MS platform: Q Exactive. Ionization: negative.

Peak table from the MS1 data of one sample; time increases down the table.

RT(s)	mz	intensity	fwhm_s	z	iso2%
589	454.102	7.9e4	22	-	-
589	240.052	6.6e4	7	-	-
589	263.042	5.8e4	3	-	-
589	272.090	5.2e4	4	-	-
589	438.071	4.2e4	31	-	-
591	350.074	5.8e5	11	1	-
591	156.031	1.3e5	13	-	-
591	366.069	1.3e5	11	-	-
591	96.978	1.2e5	81	-	-
591	102.020	1.2e5	28	-	-
591	397.070	1.1e5	15	-	-
591	733.188	1.0e5	7	-	-
591	171.104	1.0e5	6	-	-
591	370.061	8.7e4	27	-	-
591	157.087	7.6e4	6	-	-
591	362.027	6.2e4	4	-	-
591	315.097	5.9e4	6	-	-
591	354.058	5.2e4	3	-	-
591	307.068	5.2e4	4	-	-
591	308.063	5.0e4	7	-	-
591	340.062	4.8e4	19	-	-
591	308.072	4.4e4	4	-	-
591	345.028	4.3e4	19	-	-
592	74.025	3.7e5	25	-	-
592	88.041	2.5e5	15	-	-
592	113.036	2.1e5	95	-	-
592	261.073	1.2e5	11	1	-
592	174.974	1.2e5	6	-	-
592	233.031	1.1e5	11	-	-
592	334.127	8.8e4	12	-	-
592	395.055	7.2e4	26	-	-
592	185.083	6.9e4	7	-	-
592	343.092	6.8e4	7	-	-
592	229.036	6.6e4	7	-	-
592	363.058	6.5e4	18	-	-
592	134.047	6.0e4	9	-	-
592	348.075	6.0e4	15	-	-
592	232.083	6.0e4	15	-	-
592	258.063	5.6e4	10	-	-
592	451.091	4.9e4	6	-	-
592	481.085	4.7e4	4	-	-
592	228.052	4.7e4	4	-	-
594	550.118	4.7e5	27	1	-
594	121.030	3.6e5	81	-	-
594	175.049	2.0e5	10	-	-
594	909.222	1.6e5	16	-	-
594	407.046	1.1e5	22	-	-
594	425.087	1.0e5	21	-	-
594	203.020	9.3e4	13	-	-
594	87.045	4.9e4	10	-	-
594	361.059	4.5e4	4	-	-
595	165.020	3.4e5	492	-	-
595	300.050	3.3e5	12	1	24
595	568.131	2.6e5	37	1	5
595	248.974	2.4e5	22	-	-
595	191.011	2.1e5	13	-	-
595	278.999	2.1e5	33	-	-
595	238.979	2.0e5	12	-	-
595	118.999	1.7e5	27	-	-
595	123.902	1.4e5	25	-	-
595	261.062	1.3e5	15	-	-
595	188.982	1.1e5	19	-	-
595	330.046	1.1e5	12	-	-
595	160.026	9.0e4	7	-	-
595	152.036	8.9e4	10	-	-
595	309.047	8.4e4	4	-	-
595	205.961	8.1e4	7	-	-
595	476.083	7.3e4	9	-	-
595	259.046	7.1e4	4	-	-
595	366.869	6.9e4	11	-	-
595	335.004	6.4e4	4	-	-
595	358.058	5.9e4	4	-	-
595	347.028	5.6e4	6	-	-
595	236.078	5.6e4	4	-	-
595	367.084	5.5e4	26	-	-
595	321.089	5.1e4	7	-	-
595	316.037	5.1e4	19	-	-
595	247.046	4.8e4	6	-	-
595	367.236	4.5e4	6	-	-
595	279.062	4.4e4	9	-	-
595	330.034	4.3e4	4	-	-
596	435.079	2.7e5	16	-	-
596	360.027	9.6e4	33	-	-
596	244.986	4.8e4	6	-	-
597	145.051	1.0e5	12	-	-
597	491.129	9.3e4	10	-	-
597	279.054	8.9e4	6	-	-
597	333.047	7.3e4	4	-	-
597	460.079	6.4e4	13	-	-
597	363.983	5.4e4	12	-	-
597	373.027	4.9e4	10	-	-
597	154.088	4.8e4	9	-	-
597	250.146	4.3e4	6	-	-
598	191.091	9.7e4	7	-	-
600	461.075	1.9e5	17	1	-
600	177.041	1.2e5	28	-	-
600	114.056	9.8e4	30	-	-
600	558.067	8.6e4	13	1	-
600	143.072	8.5e4	13	-	-
600	530.106	8.4e4	12	1	-
600	137.034	8.0e4	24	-	-
600	364.070	7.1e4	15	-	-
600	129.025	6.8e4	9	-	-
600	436.082	6.8e4	10	-	-
600	143.035	5.6e4	12	-	-
600	293.052	4.9e4	6	-	-
600	552.123	4.5e4	9	-	-
600	354.074	4.4e4	9	-	-
601	166.055	2.1e5	81	-	-
601	382.081	1.4e5	15	1	-
601	706.141	9.2e4	9	-	-
601	126.020	8.5e4	10	-	-
601	212.021	8.3e4	12	-	-
601	369.022	8.2e4	9	-	-
601	146.025	4.5e4	16	-	-
601	125.036	4.4e4	6	-	-
601	355.025	4.3e4	7	-	-
602	389.035	1.2e5	24	-	-
602	418.044	5.2e4	21	-	-
602	343.021	8.7e4	7	-	-
602	157.015	8.6e4	12	-	-
602	588.097	6.4e4	9	-	-
602	546.100	4.9e4	9	-	-
602	289.021	4.5e4	16	-	-
604	234.026	5.3e5	10	1	-
604	335.044	4.1e5	40	-	-
604	334.047	1.4e5	7	-	-
604	410.059	1.4e5	12	1	-
604	327.035	1.0e5	20	1	-
604	237.125	1.0e5	18	-	-
604	175.091	1.0e5	6	-	-
604	477.070	9.9e4	9	1	-
604	172.010	9.9e4	10	-	-
604	279.054	8.3e4	6	-	-
604	230.987	7.9e4	9	-	-
604	144.031	7.0e4	25	-	-
604	380.065	6.6e4	13	-	-
604	235.046	6.2e4	3	-	-
604	159.067	6.1e4	6	-	-
604	128.007	5.6e4	27	-	-
604	101.061	5.3e4	12	-	-
604	162.041	4.9e4	7	-	-
604	278.003	4.8e4	24	-	-
604	366.868	4.4e4	12	-	-
605	363.036	3.2e5	18	1	-
605	495.081	1.1e5	16	-	-
605	376.058	1.8e5	18	-	-
605	84.009	1.1e5	72	-	-
605	188.021	1.1e5	51	-	-
605	409.009	1.1e5	35	-	-
605	259.023	1.1e5	11	-	-
605	170.058	7.0e4	15	-	-
605	319.032	6.7e4	11	-	-
605	179.069	6.4e4	6	-	-
605	175.051	5.6e4	6	-	-
605	141.020	5.4e4	9	-	-
605	527.107	4.9e4	18	-	-
605	274.057	4.4e4	22	-	-
607	267.073	1.3e5	15	-	-
607	96.009	1.2e5	30	-	-
607	249.062	1.2e5	10	-	-
607	229.036	6.1e4	3	-	-
607	487.100	5.2e4	9	-	-
608	346.057	1.0e5	13	-	-
608	158.083	5.2e4	9	-	-
610	98.025	3.4e5	65	-	-
610	320.057	3.1e5	12	1	-
610	147.024	1.3e5	12	-	-
610	130.088	1.1e5	60	-	-
610	171.140	1.1e5	37	-	-
610	409.099	9.1e4	16	-	-
610	447.992	7.9e4	10	1	-
610	90.028	7.2e4	19	-	-
610	175.009	7.1e4	7	-	-
610	122.025	6.9e4	13	-	-
610	185.083	6.8e4	6	-	-
610	125.025	6.7e4	10	-	-
610	395.055	6.5e4	15	-	-
610	511.075	5.0e4	9	-	-
610	421.004	4.8e4	6	-	-
610	213.002	4.8e4	6	-	-
610	640.036	4.7e4	7	-	-
610	124.041	4.5e4	7	-	-
610	385.038	4.4e4	43	-	-
610	496.086	4.1e4	12	-	-
611	175.033	4.1e5	13	-	-
611	387.068	3.6e5	59	-	-
611	130.999	2.5e5	34	-	-
611	381.048	2.4e5	32	-	-
611	134.048	1.2e5	10	-	-
611	471.027	1.2e5	27	1	-
611	115.040	9.7e4	75	-	-
611	157.087	8.6e4	43	-	-
611	171.067	6.9e4	40	-	-
611	220.179	6.9e4	13	-	-
611	454.573	6.2e4	15	-	-
611	385.090	6.2e4	21	-	-
611	453.016	6.2e4	18	-	-
611	207.052	5.8e4	12	-	-
611	273.039	5.0e4	16	-	-
